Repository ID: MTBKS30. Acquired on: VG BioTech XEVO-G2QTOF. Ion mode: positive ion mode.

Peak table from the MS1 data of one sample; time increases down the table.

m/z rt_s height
299.135 57 2.4e2
141.019 57 2.2e2
234.097 57 2.1e2
130.121 57 2.0e2
104.110 57 2.0e2
263.050 57 2.0e2
290.089 57 1.9e2
444.173 57 1.8e2
189.041 58 5.0e2
275.994 58 4.5e2
367.100 58 4.2e2
361.052 58 4.0e2
174.075 58 3.9e2
186.076 58 3.7e2
170.082 58 2.7e2
396.151 58 2.6e2
206.108 58 2.5e2
181.050 58 2.4e2
203.055 58 2.0e2
275.052 58 1.6e2
160.106 59 6.0e2
354.110 59 4.8e2
723.203 59 4.3e2
300.050 59 4.1e2
241.155 59 3.5e2
171.028 59 1.9e2
273.081 59 1.5e2
166.070 59 1.4e2
106.049 59 1.3e2
517.005 60 4.9e2
72.079 60 3.6e2
664.129 60 2.5e2
174.109 61 2.0e2
277.031 62 4.1e2
344.086 62 1.7e2
275.988 63 1.9e2
175.024 63 1.7e2
157.012 64 5.0e2
300.042 64 1.3e2
131.034 64 1.7e2
172.055 64 2.0e2
169.013 65 1.2e2
172.061 65 3.3e2
405.009 65 3.0e2
133.048 65 2.1e2
172.978 65 1.7e2
89.024 65 1.6e2
151.035 65 1.3e2
351.076 66 3.2e2
129.019 66 2.5e2
84.047 66 1.6e2
230.987 66 1.2e2
337.079 66 2.8e2
114.054 66 1.7e2
396.027 66 1.5e2
193.072 66 1.5e2
153.128 67 1.4e2
101.023 67 2.4e2
139.036 67 1.7e2
261.034 67 1.3e2
157.052 67 1.3e2
246.098 68 3.1e2
143.125 68 1.8e2
216.968 68 1.6e2
174.043 68 1.2e2
307.086 68 2.0e2
285.904 68 1.2e2
333.055 68 1.2e2
275.992 68 1.7e2
205.952 68 1.6e2
210.930 68 1.4e2
259.964 68 1.3e2
277.039 68 1.2e2
129.016 69 2.5e2
143.029 69 2.4e2
210.923 69 1.8e2
344.089 69 1.7e2
189.042 69 5.1e2
130.964 69 2.7e2
182.988 69 1.8e2
161.044 69 1.7e2
262.096 69 1.5e2
382.088 69 1.5e2
162.076 69 2.3e2
361.056 69 2.1e2
259.959 69 1.5e2
113.963 69 2.2e2
142.083 69 2.2e2
275.988 69 1.7e2
172.977 70 2.3e2
302.061 70 1.5e2
189.098 70 1.5e2
72.082 70 1.2e2
202.951 70 2.1e2
206.104 70 1.9e2
182.983 70 1.3e2
308.139 70 1.7e2
133.049 70 1.7e2
171.027 70 1.3e2
198.144 71 1.8e2
